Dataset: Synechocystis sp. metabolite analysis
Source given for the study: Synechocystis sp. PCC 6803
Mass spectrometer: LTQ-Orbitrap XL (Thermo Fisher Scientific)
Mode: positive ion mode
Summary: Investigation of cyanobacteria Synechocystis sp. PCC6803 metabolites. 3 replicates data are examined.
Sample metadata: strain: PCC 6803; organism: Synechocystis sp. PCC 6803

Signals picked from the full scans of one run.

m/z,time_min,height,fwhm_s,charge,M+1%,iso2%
308.9982,39.31,3.8e4,50,-,-,-
307.9833,39.31,3.7e4,109,-,-,-
885.9357,39.31,3.6e4,23,-,-,-
1283.9774,39.31,3.6e4,21,-,-,-
1491.2937,39.31,3.6e4,9,-,-,-
1087.6809,39.31,3.6e4,45,-,-,-
241.9714,39.31,3.6e4,57,-,-,-
1136.5336,39.31,3.5e4,85,-,-,-
572.9131,39.31,3.5e4,144,-,-,-
851.8865,39.31,3.4e4,39,-,-,-
310.0142,39.31,3.4e4,72,-,-,-
789.4122,39.31,3.3e4,30,-,-,-
311.9858,39.31,3.3e4,52,-,-,-
881.8831,39.31,3.3e4,48,-,-,-
309.9820,39.31,3.3e4,32,-,-,-
1911.6053,39.34,4.9e4,20,-,-,-
1620.1553,39.49,6.0e4,20,-,-,-
407.1968,39.49,5.0e4,18,-,-,-
1238.5633,39.49,3.6e4,54,-,-,-
816.9092,39.49,3.5e4,20,-,-,-
810.5261,39.49,3.3e4,87,3,200,-
609.3029,39.53,9.2e4,76,-,-,-
310.0059,39.53,8.5e4,64,-,-,-
811.4575,39.53,6.8e4,14,-,-,-
810.3645,39.53,6.2e4,40,2,108,-
810.3774,39.57,2.0e5,54,2,71,-
404.7064,39.57,1.0e5,193,-,-,-
609.2997,39.57,9.9e4,27,-,-,-
811.4469,39.57,7.8e4,116,2,53,-
878.8763,39.57,4.5e4,48,-,-,-
491.2563,39.57,4.2e4,38,-,-,-
1123.7445,39.57,3.6e4,14,-,-,-
810.5036,39.57,3.5e4,57,-,-,-
566.2442,39.57,3.4e4,20,-,-,-
870.8900,39.61,3.8e4,24,-,-,-
810.3143,39.61,3.4e4,41,-,-,-
412.2045,39.65,3.8e4,76,-,-,-
308.0064,39.68,1.2e5,20,-,-,-
609.2628,39.68,8.6e4,13,-,-,-
1290.6370,39.68,4.2e4,24,-,-,-
